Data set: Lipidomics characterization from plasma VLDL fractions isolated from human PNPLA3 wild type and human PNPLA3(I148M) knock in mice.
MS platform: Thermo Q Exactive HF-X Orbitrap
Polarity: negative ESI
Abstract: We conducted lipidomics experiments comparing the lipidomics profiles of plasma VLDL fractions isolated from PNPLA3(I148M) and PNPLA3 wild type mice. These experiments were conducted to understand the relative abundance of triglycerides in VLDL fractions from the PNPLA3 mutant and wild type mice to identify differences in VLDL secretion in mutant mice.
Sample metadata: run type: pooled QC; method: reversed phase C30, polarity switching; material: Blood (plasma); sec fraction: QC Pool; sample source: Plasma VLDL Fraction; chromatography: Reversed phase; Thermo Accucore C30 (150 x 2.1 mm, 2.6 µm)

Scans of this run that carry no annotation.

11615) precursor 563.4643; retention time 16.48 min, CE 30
strong (>30%): 210.9907
medium (5-30%): 59.0127 61.9747 147.1185 165.0307 179.8155 202.7638 272.1351 275.9986 277.9768 297.1707 346.1713 465.4713 495.4795

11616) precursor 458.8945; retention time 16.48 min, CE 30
strong (>30%): 62.8854 87.0718 149.1001 162.8683 326.0206 378.0895 390.6978 452.8173

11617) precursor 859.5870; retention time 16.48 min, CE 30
strong (>30%): 100.9325 115.9196 158.9746 210.2590
medium (5-30%): 118.8473 155.0566 168.0425 367.7423 367.7683 493.5642

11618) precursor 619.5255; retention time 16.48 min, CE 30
strong (>30%): 91.9327 103.0155 109.0629 150.9879 210.2408 210.2609 243.1112 262.8411
medium (5-30%): 58.9289 332.7110

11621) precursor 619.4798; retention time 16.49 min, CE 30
strong (>30%): 61.9874 96.9783 100.9522 121.0598 139.1655 150.9879 243.2434 457.4540 609.4066

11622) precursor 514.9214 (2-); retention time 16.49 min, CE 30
strong (>30%): 91.0211 109.3445 149.0995 162.2341 189.6258 285.8243 302.5872 302.6085 334.1158 337.6220 372.1423 463.7378 700.5035 851.0913

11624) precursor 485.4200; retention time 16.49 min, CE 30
strong (>30%): 93.0167 485.4195
medium (5-30%): 69.9412 80.9663 91.0212 99.8617 127.1579 210.7656 210.7891 210.8114 210.8946 247.1554 255.0133

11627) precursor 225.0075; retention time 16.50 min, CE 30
strong (>30%): 210.2669 225.0073
medium (5-30%): 208.9762 210.2534
weak (<5%): 51.0555 74.0806

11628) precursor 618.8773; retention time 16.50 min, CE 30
strong (>30%): 211.1601 211.1729
medium (5-30%): 50.9161 115.9194 115.9955 148.0029 261.2221 350.0899 374.9077 375.1666 385.1529 476.3442

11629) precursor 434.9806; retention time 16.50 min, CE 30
strong (>30%): 55.8906 98.1181 104.9315 123.1639 151.9071 198.9745 370.3527 396.0753

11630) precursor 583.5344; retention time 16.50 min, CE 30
strong (>30%): 93.0167 583.5303
medium (5-30%): 57.0636 91.0209 159.9735 168.8250 291.8805 298.8614 311.7234 335.9922 345.9414 563.5193

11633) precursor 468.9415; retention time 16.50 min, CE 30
strong (>30%): 59.0127 72.9920 91.0209 290.2251 453.3752
medium (5-30%): 85.1133 107.0776 196.1248 388.9215

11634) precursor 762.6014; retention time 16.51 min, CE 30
strong (>30%): 61.9872
weak (<5%): 112.9846 253.2356 269.0941 276.2538 311.3180 357.1379 436.4563 591.0827 675.7122

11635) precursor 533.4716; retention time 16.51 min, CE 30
strong (>30%): 302.5988
medium (5-30%): 51.1658 52.9841 54.4458 65.5055 65.5562 67.5738 70.6738 75.0634 78.4972 83.3135 128.2020 143.7512 177.9250

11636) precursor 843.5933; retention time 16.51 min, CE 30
strong (>30%): 100.9326 115.9196 158.9747
medium (5-30%): 68.9866 71.0031 195.8668 203.8073 250.0253 490.1684 632.3040 657.7216 713.7783

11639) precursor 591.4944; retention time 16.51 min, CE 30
strong (>30%): 59.0126 134.0737 264.2742 343.8660 494.5069 523.5112 545.2902

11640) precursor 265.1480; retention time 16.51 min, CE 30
strong (>30%): 210.9958 265.1478
medium (5-30%): 96.9590 112.9847 211.0083
weak (<5%): 63.9993 129.0127 165.0441 165.1832

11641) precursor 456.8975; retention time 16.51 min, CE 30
strong (>30%): 212.2568
medium (5-30%): 93.0166 130.9532 212.2449 217.7542 420.3057 437.3824

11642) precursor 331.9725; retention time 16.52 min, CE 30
strong (>30%): 128.0092 217.9794
medium (5-30%): 56.9756 159.9246 195.9844 195.9970 212.2439 212.2635 263.9726 283.1715

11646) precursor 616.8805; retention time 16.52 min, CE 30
strong (>30%): 182.0600 185.2000 203.0230 388.9297

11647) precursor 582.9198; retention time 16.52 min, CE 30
strong (>30%): 91.0209 93.0167 100.9325 104.1038 115.9195 158.1057 179.1826 196.8256 247.9036 270.8206 491.4793 515.9623

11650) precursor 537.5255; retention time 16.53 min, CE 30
strong (>30%): 59.0127 507.5139 537.5249
medium (5-30%): 493.4985
weak (<5%): 87.0962 262.7641 352.8594 353.3030 465.8152 499.5234 522.7394

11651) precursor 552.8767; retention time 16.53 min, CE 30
strong (>30%): 59.0128 210.9249 537.4717
medium (5-30%): 91.0210 115.8434 186.1853 187.9581 210.9374 270.0379 402.9341 427.3499 503.9669 522.5325

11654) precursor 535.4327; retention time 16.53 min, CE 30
strong (>30%): 61.9499 67.0300 76.9244 155.0994 162.1864 169.0310 418.3180 441.5174 467.4472 470.4305 525.8965

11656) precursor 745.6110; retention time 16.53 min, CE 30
strong (>30%): 407.5011 422.2932 505.3924 507.5717 646.6533 664.4655 684.4701 699.6057

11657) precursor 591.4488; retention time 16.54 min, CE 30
strong (>30%): 210.9289 210.9420 523.5103
medium (5-30%): 183.9264 196.2458 210.9198 270.8142 300.0221 361.9653

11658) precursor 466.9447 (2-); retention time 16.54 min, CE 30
strong (>30%): 210.7742 302.5979 423.4200 437.4367
medium (5-30%): 75.5071 87.0440 149.5330 210.7621 262.9267 380.9962 497.9661 503.7073 851.3426 878.3453

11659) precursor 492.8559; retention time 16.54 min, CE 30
strong (>30%): 59.0128 111.8515 204.0432 381.3116 425.3996

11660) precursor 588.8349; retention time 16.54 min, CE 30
strong (>30%): 53.9161 57.0187 61.9576 179.1439 186.0410 208.9071 212.8995

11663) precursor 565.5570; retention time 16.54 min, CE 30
strong (>30%): 59.0127 535.5463 565.5569
medium (5-30%): 51.9917 91.0210 107.1340 211.1251 476.7742

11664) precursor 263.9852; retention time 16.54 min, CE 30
strong (>30%): 128.0092
medium (5-30%): 213.1112
weak (<5%): 61.9872 195.9851 195.9969

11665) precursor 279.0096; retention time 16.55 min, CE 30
strong (>30%): 128.0092
medium (5-30%): 232.9250
weak (<5%): 154.8723 209.9125

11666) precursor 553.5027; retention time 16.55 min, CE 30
strong (>30%): 91.0209 537.4706
medium (5-30%): 93.0003 108.9798 212.0792 229.9564

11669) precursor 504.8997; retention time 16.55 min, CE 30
strong (>30%): 210.3967 210.4097 302.5917
medium (5-30%): 61.2580 79.2346 90.6486 103.3111 128.6705 153.2716 210.4179 244.2421 253.6099 295.6017 320.4593

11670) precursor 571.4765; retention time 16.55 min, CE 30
strong (>30%): 65.9590 95.0140 129.0736 183.7984 264.0576 332.8505 342.9028 431.3085 462.9249 527.4557

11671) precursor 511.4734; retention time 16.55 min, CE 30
strong (>30%): 210.2440 210.2572 511.4737
medium (5-30%): 59.0127 75.0077 85.0286 91.0209 189.0805 207.8969 210.2350 243.9188 261.8319 389.2478 495.4233

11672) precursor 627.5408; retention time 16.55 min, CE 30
strong (>30%): 91.0212 210.2288 210.2497 210.2697
medium (5-30%): 61.9754 74.0348 85.0768 88.0566 129.9837 203.8736 284.1724 386.0453 413.9895

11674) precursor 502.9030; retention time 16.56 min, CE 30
strong (>30%): 61.9874 100.0655 140.0634 140.9720 231.8203 274.3123 381.3240 408.6830 418.1263 474.1863 488.1354

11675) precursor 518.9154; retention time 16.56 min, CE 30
strong (>30%): 62.9062 206.7702 302.1672 352.2414

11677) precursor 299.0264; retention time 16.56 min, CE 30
strong (>30%): 210.7760 210.7890 282.9953 299.0266
medium (5-30%): 156.8773 162.1910 254.1616

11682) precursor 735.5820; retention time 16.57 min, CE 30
strong (>30%): 210.2344
medium (5-30%): 69.8844 115.9199 158.9750 162.1874 210.2242 380.3946 558.5180 677.7332 731.3630

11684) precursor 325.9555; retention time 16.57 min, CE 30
strong (>30%): 128.0091
medium (5-30%): 64.0939 76.0865 97.1036 138.9814 155.8363 160.0956 166.9866 171.9557 193.7929 229.2827 257.9680 260.9637

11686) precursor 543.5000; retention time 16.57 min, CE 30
strong (>30%): 210.8190 210.8317
medium (5-30%): 91.0212 98.8723 160.9416 162.1852 223.8263 281.0603

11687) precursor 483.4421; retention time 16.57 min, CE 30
strong (>30%): 483.4422
medium (5-30%): 53.0576 59.0127 75.0075 91.0209 155.1323 171.0673 209.1986 288.8979 393.4122 443.4600 453.4593 467.3926 476.8370

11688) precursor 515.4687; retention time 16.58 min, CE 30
strong (>30%): 210.2403
medium (5-30%): 76.0941 125.9840 186.9836 237.1528 261.9944 371.3237 390.9755

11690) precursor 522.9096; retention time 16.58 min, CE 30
strong (>30%): 59.0127 479.4834 493.4994
medium (5-30%): 87.0439 127.0650 152.1679 176.1683 273.7688 344.0034 346.2343 418.3740

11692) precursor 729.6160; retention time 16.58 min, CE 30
strong (>30%): 93.9273 407.8459 621.0084 690.4087

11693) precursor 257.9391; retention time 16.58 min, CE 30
strong (>30%): 257.9390
medium (5-30%): 128.0092
weak (<5%): 145.9409 171.9559 187.9731

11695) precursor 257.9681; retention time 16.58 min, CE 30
strong (>30%): 128.0092 211.2070
medium (5-30%): 52.0565 77.0982 95.1321 99.9245 122.9099 126.0870 145.9409 171.9553 177.8436 213.1971 225.1464 240.9396

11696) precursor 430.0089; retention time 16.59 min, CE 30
strong (>30%): 128.0092
medium (5-30%): 64.0954 91.9090 121.9067 133.1288 183.1154 211.1629 211.1861 211.2074 279.0092 282.1795 284.2230 291.1881 317.2054

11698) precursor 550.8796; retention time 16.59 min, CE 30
strong (>30%): 59.0127 381.3258 507.5136 521.5327
medium (5-30%): 60.9766 104.1380 140.8974 144.1395 154.1766 308.0550 482.4651 521.8158

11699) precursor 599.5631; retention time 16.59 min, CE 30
strong (>30%): 211.0042 211.0168
medium (5-30%): 91.0209 126.8545 148.9906 165.8123 317.7837 428.4531 438.2941 549.0338 592.7997

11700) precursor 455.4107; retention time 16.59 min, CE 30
strong (>30%): 455.4095
medium (5-30%): 59.0128 83.9365 91.0211 148.0128 160.0122 174.0131 325.1844 439.3628

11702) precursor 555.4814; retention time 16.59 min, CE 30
strong (>30%): 93.0166
medium (5-30%): 76.8783 91.0211 122.8507 128.1513 130.8419 163.8809 212.2162 251.9762 329.2419 378.6785 463.4516 476.5179 535.4908

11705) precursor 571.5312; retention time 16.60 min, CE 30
strong (>30%): 120.1073 136.1741 144.9014 146.0685 146.8238 162.2122 447.2595 510.3428

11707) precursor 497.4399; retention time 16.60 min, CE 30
strong (>30%): 91.0210 481.4077
medium (5-30%): 53.0727 59.0127 72.9920 75.0075 160.1641 201.2277 384.3522

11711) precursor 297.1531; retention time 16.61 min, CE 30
strong (>30%): 297.1530
weak (<5%): 53.0289 119.0568 130.8475 149.0087 149.0163 160.9754 189.9379 232.9247 256.1835 264.9855 281.0157

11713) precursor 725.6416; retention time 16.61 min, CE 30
strong (>30%): 126.8841 144.9924 206.0510 314.2701 373.9708 544.7823 699.8333 723.3625

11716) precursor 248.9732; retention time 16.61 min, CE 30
strong (>30%): 248.9731
weak (<5%): 112.9846

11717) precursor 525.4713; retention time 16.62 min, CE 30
strong (>30%): 91.0210 212.7890 509.4389
medium (5-30%): 59.0127 87.9951 93.0002 94.0711 186.0607 212.7769 254.1258 348.6940 433.4388 502.3982
